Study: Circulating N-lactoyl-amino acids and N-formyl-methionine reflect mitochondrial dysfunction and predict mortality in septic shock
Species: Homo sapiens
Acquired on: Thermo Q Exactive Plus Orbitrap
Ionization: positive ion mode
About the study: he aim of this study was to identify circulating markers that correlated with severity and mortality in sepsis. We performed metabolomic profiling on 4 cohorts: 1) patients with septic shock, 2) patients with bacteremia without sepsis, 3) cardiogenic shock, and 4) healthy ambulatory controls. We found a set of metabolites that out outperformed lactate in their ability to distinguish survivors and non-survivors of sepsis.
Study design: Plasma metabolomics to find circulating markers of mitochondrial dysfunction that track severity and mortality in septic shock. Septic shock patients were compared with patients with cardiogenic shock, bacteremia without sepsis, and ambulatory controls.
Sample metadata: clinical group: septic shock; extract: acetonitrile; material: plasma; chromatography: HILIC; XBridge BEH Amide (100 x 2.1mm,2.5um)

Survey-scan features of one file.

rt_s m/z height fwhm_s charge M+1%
229 616.406 1.1e5 7 - -
229 189.069 1.1e5 10 - -
229 478.262 1.0e5 12 - -
229 95.086 9.8e4 13 - -
229 132.102 8.8e4 9 - -
229 460.253 8.8e4 17 - -
229 314.088 7.0e4 7 - -
229 96.044 6.2e4 27 - -
229 199.181 6.2e4 38 - -
229 92.037 6.1e4 11 - -
229 97.076 6.1e4 32 - -
229 633.255 5.7e4 5 - -
229 139.087 5.6e4 35 - -
229 123.055 5.6e4 30 - -
229 303.134 5.2e4 14 - -
230 244.066 7.8e5 6 - -
230 100.112 4.4e5 11 - -
230 120.044 3.7e5 6 - -
230 273.144 3.0e5 5 - -
230 761.302 2.8e5 8 1 42
230 138.055 2.2e5 9 - -
230 155.070 2.1e5 6 - -
230 251.075 1.9e5 7 - -
230 253.109 1.6e5 5 - -
230 243.069 1.6e5 7 - -
230 401.211 1.5e5 6 - -
230 221.092 1.0e5 6 - -
230 477.260 9.3e4 6 - -
230 279.159 9.2e4 15 - -
230 109.101 8.7e4 15 - -
230 638.234 8.5e4 7 - -
230 128.107 6.7e4 35 - -
230 464.300 6.4e4 12 - -
230 250.079 5.5e4 6 - -
230 93.070 5.5e4 13 - -
231 112.039 6.6e5 5 - -
231 266.139 6.2e5 7 1 15
231 229.118 5.5e5 5 - -
231 274.119 5.5e5 5 - -
231 100.022 5.3e5 6 - -
231 255.212 5.2e5 8 - -
231 299.139 5.0e5 12 1 19
231 118.065 4.9e5 6 - -
231 475.171 4.9e5 10 1 19
231 510.280 4.1e5 8 1 29
231 570.321 3.6e5 6 1 27
231 269.139 3.2e5 6 - -
231 231.134 3.2e5 6 - -
231 206.118 3.0e5 7 - -
231 299.237 2.8e5 6 - -
231 156.077 2.2e5 8 - -
231 491.166 1.5e5 12 - -
231 89.035 1.2e5 12 - -
231 392.170 1.1e5 8 - -
231 284.116 1.0e5 12 - -
231 203.082 1.0e5 9 - -
231 292.158 9.9e4 5 - -
231 264.054 9.8e4 5 - -
231 312.155 8.3e4 8 - -
231 921.340 7.6e4 5 - -
231 698.255 7.6e4 5 - -
231 180.087 7.1e4 11 - -
231 239.106 6.5e4 8 - -
231 482.192 6.3e4 9 - -
231 497.358 6.1e4 7 - -
231 154.086 5.5e4 14 - -
231 136.062 5.1e4 11 - -
231 155.093 4.9e4 11 - -
232 528.317 1.3e6 5 1 31
232 298.115 4.8e5 5 - -
232 504.272 4.8e5 10 1 30
232 346.064 4.2e5 7 - -
232 337.143 3.6e5 11 1 18
232 533.272 3.4e5 4 - -
232 614.776 3.4e5 5 - -
232 834.319 3.2e5 7 1 48
232 355.114 3.0e5 5 - -
232 360.069 3.0e5 4 - -
232 269.088 2.9e5 5 - -
232 554.276 2.8e5 6 1 31
232 166.072 2.7e5 8 - -
232 134.060 2.6e5 5 - -
232 535.288 2.6e5 5 - -
232 347.185 2.5e5 5 - -
232 302.196 2.3e5 18 - -
232 498.270 2.2e5 5 - -
232 514.284 2.1e5 7 - -
232 347.170 2.1e5 6 - -
232 646.416 1.9e5 5 - -
232 576.257 1.8e5 6 - -
232 408.179 1.7e5 8 - -
232 135.117 1.5e5 8 - -
232 143.107 1.4e5 4 - -
232 360.967 1.4e5 5 - -
232 285.145 1.3e5 8 - -
232 760.292 1.2e5 8 - -
232 335.124 1.2e5 13 - -
232 758.569 1.1e5 12 1 55
232 568.239 1.1e5 7 - -
232 317.248 1.1e5 8 - -
232 173.129 1.1e5 7 - -
232 172.097 1.0e5 13 - -
232 98.071 8.6e4 38 - -
232 444.223 8.5e4 6 - -
232 209.117 8.2e4 7 - -
232 188.092 8.0e4 12 - -
232 452.301 7.7e4 5 - -
232 364.142 7.6e4 11 - -
232 235.133 7.0e4 6 - -
232 442.316 6.7e4 5 - -
232 399.326 6.4e4 7 - -
232 98.919 6.1e4 11 - -
232 275.095 5.0e4 11 - -
232 127.087 4.9e4 16 - -
233 659.835 1.2e6 6 1 14
233 287.100 4.8e5 12 1 13
233 636.759 4.1e5 6 - -
233 529.295 2.1e5 6 - -
233 568.348 1.9e5 4 - -
233 170.081 1.8e5 7 - -
233 173.104 1.8e5 9 - -
233 549.267 1.7e5 4 - -
233 153.128 1.5e5 10 - -
233 727.836 1.4e5 5 - -
233 189.087 1.4e5 6 - -
233 258.055 1.1e5 5 - -
233 530.332 1.0e5 6 - -
233 645.819 1.0e5 5 - -
233 222.076 9.5e4 6 - -
233 249.021 8.8e4 6 - -
233 311.149 7.6e4 8 - -
233 142.061 7.4e4 34 - -
233 287.160 7.2e4 5 - -
233 317.056 7.0e4 22 - -
233 345.003 6.2e4 5 - -
235 245.096 8.4e5 6 1 11
235 173.165 1.9e5 5 - -
235 291.069 1.7e5 5 - -
235 369.152 1.5e5 5 - -
235 630.386 9.9e4 6 - -
235 652.733 9.6e4 5 - -
235 291.119 9.3e4 8 - -
235 274.165 8.1e4 6 - -
235 343.006 8.1e4 7 - -
235 431.221 8.1e4 6 - -
235 162.022 7.4e4 5 - -
235 263.139 6.4e4 6 - -
235 319.129 6.3e4 5 - -
235 303.075 5.0e4 5 - -
235 307.044 4.8e4 4 - -
235 163.054 4.6e4 14 - -
236 168.066 7.8e5 6 - -
236 186.113 2.0e5 8 - -
236 263.103 1.9e5 6 - -
236 134.027 1.6e5 6 - -
236 125.071 1.6e5 51 - -
236 376.269 1.3e5 9 - -
236 300.181 9.5e4 8 - -
236 285.085 9.1e4 5 - -
236 237.087 8.7e4 4 - -
236 436.252 7.2e4 5 - -
236 138.907 6.1e4 10 - -
236 88.022 6.0e4 9 - -
236 211.069 5.4e4 5 - -
236 571.249 5.2e4 5 - -
236 194.054 4.9e4 6 - -
237 544.307 8.9e5 6 1 27
237 80.948 5.8e5 15 - -
237 152.071 3.5e5 6 - -
237 270.170 3.1e5 8 1 17
237 313.101 2.4e5 8 - -
237 82.945 2.3e5 12 - -
237 252.160 1.8e5 6 - -
237 96.922 1.6e5 14 - -
237 224.074 1.2e5 6 - -
237 190.076 8.9e4 10 - -
237 196.865 7.6e4 11 - -
237 281.113 5.8e4 5 - -
237 329.075 5.0e4 6 - -
237 112.896 4.5e4 8 - -
239 100.076 1.0e6 8 1 5
239 174.113 5.5e5 5 - -
239 183.069 3.2e5 13 - -
239 162.113 2.1e5 8 - -
239 501.263 1.9e5 5 - -
239 158.027 1.7e5 5 - -
239 238.071 1.6e5 6 - -
239 275.106 1.2e5 20 - -
239 297.088 1.1e5 8 - -
239 462.267 7.3e4 5 - -
239 198.862 5.9e4 11 - -
239 226.119 5.4e4 5 - -
239 374.254 4.7e4 12 - -
240 73.076 1.7e5 6 - -
240 205.051 1.7e5 8 - -
240 160.133 8.6e4 9 - -
240 199.094 5.5e4 5 - -
240 244.079 5.2e4 9 - -
240 136.048 5.0e4 8 - -
240 195.088 4.6e4 5 - -
